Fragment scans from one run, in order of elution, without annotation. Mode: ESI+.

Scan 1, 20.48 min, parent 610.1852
489.0560: 2
418.9962: 4
415.0385: 11
400.9857: 19
355.0710: 100
344.9775: 4
339.0371: 1
326.9671: 3
299.0626: 14
285.0106: 27
281.0522: 25
268.9785: 1
266.9999: 17
239.0958: 10
225.0438: 2
221.0851: 38
207.0325: 1
167.0559: 1
149.0454: 16
147.0661: 6

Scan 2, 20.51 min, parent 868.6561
786.3574: 22
749.5355: 37
734.2913: 26
724.5004: 49
625.5150: 74
614.0994: 24
603.5449: 29
600.5056: 48
526.3322: 70
515.4205: 23
506.3665: 39
504.3464: 53
413.0547: 23
307.9557: 26
155.1270: 23
154.0193: 19
149.0333: 23
146.9819: 100
144.1229: 24
106.0149: 20
95.1299: 18

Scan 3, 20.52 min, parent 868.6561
859.4000: 1
851.6891: 2
850.7419: 1
849.7997: 3
848.7533: 1
839.8107: 1
833.7322: 5
832.6925: 5
828.7665: 2
820.0389: 1
819.0675: 1
811.4696: 2
810.6345: 100
809.5309: 14
808.6782: 32
784.4723: 1
783.5803: 29
751.1172: 1
727.3737: 1
685.6147: 3
683.6871: 3
672.3580: 1
603.6374: 2
586.3705: 1
584.3328: 3
580.2507: 2
568.9952: 1
530.5308: 2
526.3181: 14
506.4111: 4
504.4918: 10
492.3950: 1
465.2917: 2
312.1455: 1
311.0947: 2

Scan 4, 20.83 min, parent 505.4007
480.1343: 45
468.0342: 40
447.2850: 100
280.3374: 42
244.7453: 44
241.8920: 48
212.9430: 46
203.0239: 45
153.9565: 51
109.1018: 53

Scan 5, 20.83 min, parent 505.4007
501.2429: 4
497.9238: 3
497.0752: 100
491.8718: 4
488.3651: 30
487.4929: 27
486.2459: 3
483.3448: 3
475.5270: 4
469.4754: 7
461.4707: 6
454.3941: 3
449.3749: 12
447.3529: 34
446.3319: 11
445.2837: 10
444.3309: 3
437.1042: 3
421.1402: 3
417.2307: 6
413.0127: 2
409.2338: 3
385.1894: 4
380.2821: 3
375.1259: 3
373.1909: 3
364.2253: 9
343.9647: 5
329.2790: 2
323.3038: 3
283.1064: 2
281.3029: 3
271.1847: 3
267.2672: 3
252.9766: 4
151.0645: 3

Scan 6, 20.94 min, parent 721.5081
704.6004: 31
703.5242: 97
702.5822: 49
693.0539: 40
675.4881: 16
663.5801: 100
644.8413: 20
636.4309: 32
622.7300: 23
598.3403: 17
597.6311: 51
596.5985: 50
591.3472: 30
576.5762: 18
574.6486: 30
553.3894: 28
551.1884: 38
549.4488: 30
523.2544: 33
505.3245: 33
503.1299: 31
487.3223: 16
475.1232: 15
469.4392: 14
399.2172: 15
351.2864: 18
312.2684: 20
309.0825: 25
307.2940: 16
297.3216: 29
287.2544: 54
281.2215: 43
259.3145: 61
195.9210: 16
185.1396: 70
184.1085: 15

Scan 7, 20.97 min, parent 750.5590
638.6476: 1
486.4081: 1
455.7154: 1
437.2284: 1
400.1329: 1
364.9199: 1
358.1335: 1
284.0399: 1
260.0294: 1
186.0782: 6
185.0774: 18
184.0739: 100
124.9995: 2
109.8546: 1

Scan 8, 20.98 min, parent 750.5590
733.6438: 2
732.7470: 7
715.6221: 1
714.4788: 2
707.6069: 4
706.6140: 2
693.2830: 2
692.3281: 2
691.5479: 2
690.7034: 3
689.5951: 2
687.0707: 2
665.1757: 4
664.3730: 2
663.5105: 33
652.6061: 6
639.3272: 1
638.4521: 1
630.6481: 2
626.5963: 15
625.6260: 21
609.7264: 3
608.7534: 1
562.5281: 2
520.7644: 2
510.3234: 1
496.4187: 8
494.3491: 2
492.5637: 1
392.2938: 3
390.4413: 9
364.4280: 3
359.3120: 1
186.1377: 7
185.0841: 26
184.0879: 100

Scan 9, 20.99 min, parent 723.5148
706.5210: 30
705.5466: 26
692.3704: 1
687.6393: 4
679.2897: 2
665.4185: 1
664.4595: 100
663.4487: 54
652.9501: 2
625.5338: 3
618.4057: 1
609.3621: 3
608.3162: 5
607.3554: 1
601.4550: 1
599.5884: 20
598.5262: 2
593.4817: 2
589.3568: 1
582.6289: 1
546.8159: 2
527.2669: 2
496.4686: 1
479.4311: 1
336.1874: 1
291.2146: 2
238.0843: 2

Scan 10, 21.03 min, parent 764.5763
746.4216: 1
663.2922: 1
649.4517: 1
554.7971: 1
387.2915: 5
263.2542: 2
262.2540: 2
236.2379: 2
186.0792: 1
185.0782: 2
184.0741: 10
102.1278: 100

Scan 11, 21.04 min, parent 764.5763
748.4998: 10
747.6187: 14
746.5271: 51
745.7590: 27
729.5240: 8
721.6202: 7
715.6207: 15
706.4966: 7
705.5761: 7
704.5970: 15
679.5623: 8
663.5242: 40
657.6284: 7
623.5305: 13
602.7101: 11
601.6729: 13
600.5602: 9
585.7452: 6
584.6575: 18
583.5950: 31
582.6603: 8
522.4453: 8
521.6071: 5
500.4257: 6
480.2450: 10
479.1696: 7
433.3087: 5
404.2861: 47
387.2625: 34
378.2220: 100
361.1763: 8
263.1891: 18
262.2595: 8
237.2649: 7
185.1256: 7
184.0281: 29

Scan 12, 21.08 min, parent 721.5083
704.9051: 56
703.8945: 76
678.9884: 16
668.7095: 42
663.5861: 91
661.4277: 11
653.4529: 8
647.7963: 12
645.5224: 27
601.2550: 13
596.8475: 33
591.3800: 8
578.2544: 6
560.6320: 18
548.5175: 32
520.3554: 12
483.4321: 28
481.3861: 26
480.5392: 26
479.4471: 15
416.4668: 23
387.0359: 17
290.1232: 23
228.0816: 40
220.2784: 23
219.1349: 7
186.0112: 26
185.1335: 86
184.0985: 100

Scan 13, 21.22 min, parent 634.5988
239.1496: 100
221.1390: 1
195.1232: 11
177.1126: 18
151.0970: 12
133.0863: 91

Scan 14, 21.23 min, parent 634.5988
634.5903: 2
617.3317: 5
435.3215: 17
434.4372: 1
421.2668: 18
239.1041: 100
195.1591: 1
177.1228: 2
133.0403: 3

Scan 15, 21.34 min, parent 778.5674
761.4531: 1
760.5355: 42
637.4980: 3
394.9503: 2
394.2480: 50
393.2925: 100
392.3237: 74
390.3205: 31
389.3508: 11
387.2791: 21
386.2965: 30
385.2844: 16
295.3683: 2
294.2942: 2

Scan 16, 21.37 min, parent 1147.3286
1130.7732: 5
1113.4481: 100
1112.5271: 70
1111.4330: 20
1110.0244: 4
1105.8398: 15
1094.8706: 5
1063.0870: 15
1025.8700: 7
828.6672: 10
816.6754: 10
769.9106: 5
742.2012: 9
595.0938: 9
576.8847: 7
505.1127: 10
504.0159: 14
503.0707: 27
447.0295: 8
446.2726: 6
431.4959: 7
430.7277: 6
430.0306: 22
429.0765: 44
372.0894: 15
357.1321: 17
356.1478: 10
355.2328: 29
342.9579: 10
327.0899: 5
324.9319: 14
299.8185: 7
295.3338: 8
285.0941: 5
283.2412: 7
281.2487: 6

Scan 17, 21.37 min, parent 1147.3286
1145.8018: 9
1112.4248: 100
1111.7744: 96
1110.7189: 22
1094.0981: 5
1086.7087: 6
1023.5541: 10
997.0575: 9
943.7117: 9
873.6270: 6
822.7191: 8
821.5803: 13
820.6086: 21
818.4739: 6
813.3735: 6
796.7997: 6
770.7194: 7
667.1501: 5
652.2228: 10
520.2864: 3
504.0974: 14
503.1506: 26
487.0706: 10
445.2502: 25
429.8820: 11
429.1204: 46
372.0233: 4
371.0299: 7
369.7245: 4
356.0803: 21
355.2498: 22
341.0297: 4
281.0292: 20
269.0038: 4
267.0634: 6
251.1204: 7

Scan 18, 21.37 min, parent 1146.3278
1128.6000: 2
1127.7659: 3
1111.8051: 2
1111.1420: 100
1110.0002: 14
1095.2385: 3
1064.8218: 3
1061.6959: 8
1028.6390: 5
1026.8065: 4
1018.7170: 2
993.7712: 4
976.4487: 3
968.8214: 2
945.6754: 3
873.1148: 2
820.7391: 10
807.5167: 2
768.8833: 6
767.7974: 3
741.2912: 3
725.5137: 4
651.3164: 4
577.2922: 7
519.1982: 5
503.1258: 17
429.1777: 38
371.1674: 10
370.2499: 3
355.1083: 28
341.0681: 12
325.0385: 7
299.1622: 3
295.3446: 2
280.9911: 5
251.1268: 4

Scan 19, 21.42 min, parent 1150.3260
1132.9613: 8
1115.3794: 100
1113.8934: 23
1101.4021: 8
1099.1578: 39
1098.2350: 14
1091.8929: 6
1087.3778: 7
1086.3040: 13
1065.5221: 9
1054.8224: 6
1032.7804: 8
959.8333: 7
819.2645: 8
816.6914: 8
768.6842: 5
743.6773: 6
742.1876: 6
736.3855: 12
711.5987: 18
676.6791: 17
668.3625: 5
504.1748: 7
497.1917: 6
445.1042: 7
431.2002: 19
429.3861: 5
371.1796: 7
359.1235: 9
358.0132: 6
357.1060: 42
355.9218: 9
355.1678: 9
343.2849: 8
325.0214: 6
282.0959: 8

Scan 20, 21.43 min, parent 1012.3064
948.0021: 2
877.4747: 1
819.5765: 1
672.6269: 2
667.6744: 2
574.4124: 2
514.3110: 2
429.0894: 9
428.2317: 1
415.0381: 8
402.4559: 1
371.1046: 3
359.0297: 36
355.0710: 100
344.9767: 3
343.0038: 1
341.0188: 61
326.9685: 4
324.9865: 2
311.0999: 5
299.0627: 27
285.0106: 41
281.0520: 40
266.9998: 24
239.0957: 2
237.0801: 72
225.0434: 17
223.0645: 11
221.0858: 9
209.0123: 2
207.0683: 2
207.0334: 6
198.2535: 1
194.1522: 1
149.0454: 19
147.0661: 6

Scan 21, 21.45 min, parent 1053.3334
1038.7855: 36
1036.8866: 16
1035.8118: 100
1035.1968: 66
1023.3077: 20
1020.7715: 26
1017.7401: 36
1016.8711: 19
997.8391: 16
995.5337: 43
994.7650: 71
993.4775: 31
978.6351: 17
976.5818: 24
973.7258: 13
968.4642: 63
967.7645: 28
965.1718: 54
964.4487: 17
947.9216: 15
905.6887: 24
903.6675: 41
899.7149: 19
871.5925: 18
860.7318: 13
815.7097: 19
770.4805: 27
768.7212: 17
748.4482: 14
729.7899: 22
709.7104: 27
682.4934: 21
549.1283: 35
532.4728: 14
369.2756: 16
323.0040: 18

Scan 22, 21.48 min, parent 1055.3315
1038.1302: 9
1022.9852: 83
1011.7699: 13
996.7947: 23
995.3688: 24
973.6746: 22
970.5720: 81
939.6177: 100
905.9337: 16
903.6830: 31
786.9050: 21
783.9224: 44
734.5720: 9
696.2985: 59
677.0854: 47

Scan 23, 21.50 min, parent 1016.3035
981.2150: 27
967.2734: 100
966.2822: 20
965.4252: 5
951.2675: 7
727.2061: 3
521.2425: 3
507.1879: 11
506.2452: 14
505.1404: 22
504.2101: 11
503.1818: 10
448.1264: 3
447.2224: 5
446.3337: 3
445.0673: 3
433.2202: 8
432.1777: 11
431.1068: 30
430.1303: 13
429.1973: 13
373.1759: 4
372.0891: 4
371.2396: 4
359.1469: 3
358.1389: 3
357.0579: 12
356.1876: 5
355.1233: 13
343.1367: 5
342.0997: 3
341.1281: 3
301.0645: 4
283.1193: 5
282.0843: 3
281.1704: 6

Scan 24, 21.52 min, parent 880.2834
355.0718: 1
313.0962: 3
312.0995: 2
311.0988: 6
281.0523: 1
239.0765: 21
238.0806: 26
237.0800: 100
225.0445: 1
223.0645: 3
207.0693: 3
207.0327: 1
163.0609: 5
149.0453: 1

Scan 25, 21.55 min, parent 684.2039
489.0577: 2
475.0055: 7
429.0905: 38
418.9970: 4
415.0377: 3
400.9861: 15
359.0301: 60
355.0714: 61
344.9797: 1
342.9967: 1
341.0192: 100
326.9674: 1
324.9872: 3
299.0630: 11
295.1046: 3
285.0110: 15
281.0525: 18
267.0001: 9
239.0961: 10
225.0439: 24
223.0647: 6
221.0853: 43
209.0123: 2
207.0333: 9
167.0560: 2
149.0455: 26
147.0663: 9

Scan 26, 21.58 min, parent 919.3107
902.7409: 6
901.8088: 17
900.7952: 7
869.9488: 6
861.7202: 45
860.7229: 83
859.5477: 41
858.6601: 25
856.5400: 10
855.6804: 10
849.8492: 12
834.6293: 100
833.5952: 13
832.9226: 6
831.4117: 18
818.5470: 29
802.7230: 9
798.5425: 10
789.5859: 8
768.8839: 27
733.3500: 9
677.4059: 11
630.5646: 7
603.3755: 7
577.5575: 7
549.7631: 6
492.5182: 23
355.2338: 6
337.3544: 8
313.3839: 12
312.3568: 31
311.3040: 52
310.3567: 65
309.3862: 53
308.3396: 25
307.3168: 16

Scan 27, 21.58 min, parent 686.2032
477.0031: 9
431.0881: 34
430.0907: 14
429.0898: 17
402.9840: 18
401.9862: 9
400.9854: 13
361.0273: 63
360.0303: 35
359.0298: 57
357.0688: 54
356.0716: 28
355.0709: 50
343.0167: 93
342.0193: 60
341.0188: 100
301.0601: 8
299.0620: 14
287.0081: 12
286.0112: 11
285.0108: 25
283.0493: 12
282.0522: 11
281.0521: 21
266.9999: 14
239.0958: 17
227.0398: 12
226.0440: 9
225.0436: 41
223.0804: 21
222.0855: 20
221.0851: 68
207.0329: 17
151.0423: 8
149.0453: 52
147.0661: 19

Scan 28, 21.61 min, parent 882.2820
497.9832: 1
314.0954: 1
313.0967: 6
312.0979: 2
311.0995: 6
283.0475: 1
281.0531: 1
241.0728: 3
240.0781: 10
239.0765: 57
238.0806: 45
237.0800: 100
225.0614: 2
224.0627: 2
223.0647: 3
207.0701: 2
163.0608: 6

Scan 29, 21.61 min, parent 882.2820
833.1805: 100
832.3438: 12
831.0507: 2
611.2286: 1
610.2498: 2
609.0682: 1
240.1683: 1
239.0175: 5
238.0774: 3
237.0235: 6

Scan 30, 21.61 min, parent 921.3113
904.8240: 21
903.7399: 43
902.8522: 10
902.1889: 7
898.9267: 9
890.6024: 7
881.7247: 12
876.6169: 15
863.8775: 13
863.2273: 13
862.5570: 72
861.6743: 100
860.7949: 94
858.5936: 16
839.7472: 8
837.3081: 6
836.6227: 37
835.6103: 47
831.8079: 6
831.0455: 7
820.5460: 15
819.7086: 16
815.5847: 5
801.6412: 13
799.7320: 5
798.6329: 7
773.8017: 10
751.7583: 5
735.5043: 7
637.4447: 7
555.5684: 11
554.4280: 9
533.2676: 7
519.3494: 9
492.4902: 8
310.2977: 5

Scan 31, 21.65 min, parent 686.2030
671.6152: 5
670.8429: 7
655.1219: 5
493.1805: 2
449.2301: 3
448.2341: 3
447.1795: 4
433.8315: 2
433.0808: 91
432.0957: 58
431.0817: 100
430.0978: 28
429.1125: 15
363.0823: 1
360.0172: 1
359.0384: 10
358.1166: 10
357.0433: 19
356.1219: 9
355.1346: 8
345.0723: 8
344.0864: 7
343.0523: 12
342.0249: 4
341.1194: 4
286.1495: 1
284.9074: 1
284.1689: 3
283.2312: 3
282.2760: 5
281.2668: 2
267.9882: 2
223.1330: 2
222.1036: 1
221.1161: 2
208.0790: 1

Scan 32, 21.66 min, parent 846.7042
311.2956: 11
309.2800: 92
283.2643: 100
281.2488: 10
184.0740: 1

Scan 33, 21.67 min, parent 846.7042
829.6406: 4
787.5990: 2
786.5723: 2
441.2886: 1
415.2645: 1
353.2696: 2
311.2733: 13
309.9492: 2
309.2629: 100
283.2365: 99
281.2647: 10

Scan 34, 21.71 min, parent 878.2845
860.8349: 2
829.2456: 100
828.0958: 3
819.6885: 5
818.6355: 10
817.7953: 2
796.6727: 2
607.1536: 4
533.2251: 1
459.2021: 1
371.1317: 1
355.0438: 1
311.2410: 3
237.0767: 15

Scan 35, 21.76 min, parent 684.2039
662.0956: 1
580.7682: 1
569.3968: 3
489.0574: 2
475.0041: 7
450.2462: 1
432.4180: 1
429.0897: 32
418.9956: 4
415.0345: 2
406.4699: 1
400.9856: 13
372.7964: 1
359.0297: 61
355.0707: 62
341.0187: 100
324.9877: 3
299.0619: 11
295.1041: 3
285.0106: 15
281.0522: 16
267.0003: 10
239.0960: 11
225.0434: 23
223.0636: 6
221.0849: 47
209.0123: 1
207.0333: 9
167.0562: 2
149.0453: 26
147.0660: 9
141.0858: 1

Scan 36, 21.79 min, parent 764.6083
764.6077: 16
526.3973: 1
525.4750: 1
186.0606: 9
185.0647: 26
184.0709: 100

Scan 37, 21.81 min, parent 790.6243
747.5124: 8
283.3185: 1
186.0518: 9
185.0388: 24
184.0809: 100

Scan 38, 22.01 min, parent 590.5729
590.5743: 4
573.2972: 5
391.2954: 41
377.2633: 43
195.0931: 100
177.1029: 3
133.0665: 3

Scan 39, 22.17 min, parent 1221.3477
1204.4076: 7
1187.2861: 100
1186.5890: 67
1184.7983: 11
1171.9475: 5
1171.1870: 7
1167.1371: 4
1164.9622: 5
1162.7152: 7
1161.7865: 13
1149.8240: 4
1121.1082: 4
1094.4294: 5
1037.6040: 6
965.1025: 5
961.6924: 7
916.1835: 7
727.2870: 9
725.1547: 14
505.0224: 23
504.0081: 13
503.1255: 28
431.0885: 20
430.0071: 26
429.0606: 57
373.0168: 4
371.0499: 19
357.0269: 14
356.1071: 9
355.0945: 37
342.0325: 12
341.1555: 4
285.9496: 4
282.0342: 9
281.0531: 6
270.8413: 4

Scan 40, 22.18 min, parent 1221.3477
1204.4556: 3
1188.4679: 2
1187.0454: 4
1186.3838: 100
1185.2776: 41
1170.1801: 6
1169.4888: 10
1018.0712: 3
963.3892: 10
893.6520: 4
835.7141: 3
834.7510: 2
814.7983: 3
742.1149: 3
725.2842: 3
667.9211: 5
651.3565: 3
578.2188: 2
577.1347: 5
519.5072: 3
504.1712: 13
503.0551: 22
448.0663: 2
445.1290: 7
430.0286: 9
429.2824: 16
416.1767: 2
356.1213: 3
355.1642: 28
342.0917: 6
341.1276: 6
327.0462: 4
325.0553: 4
267.1075: 4
265.1845: 5
248.8938: 3

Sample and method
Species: Homo sapiens
Mass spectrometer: LTQ Velos ETD
Sample: method: lipidomics LC-MS/MS positive mode; material: cerebrospinal fluid; clinical group: reference population (no known metabolic disease)
Dataset: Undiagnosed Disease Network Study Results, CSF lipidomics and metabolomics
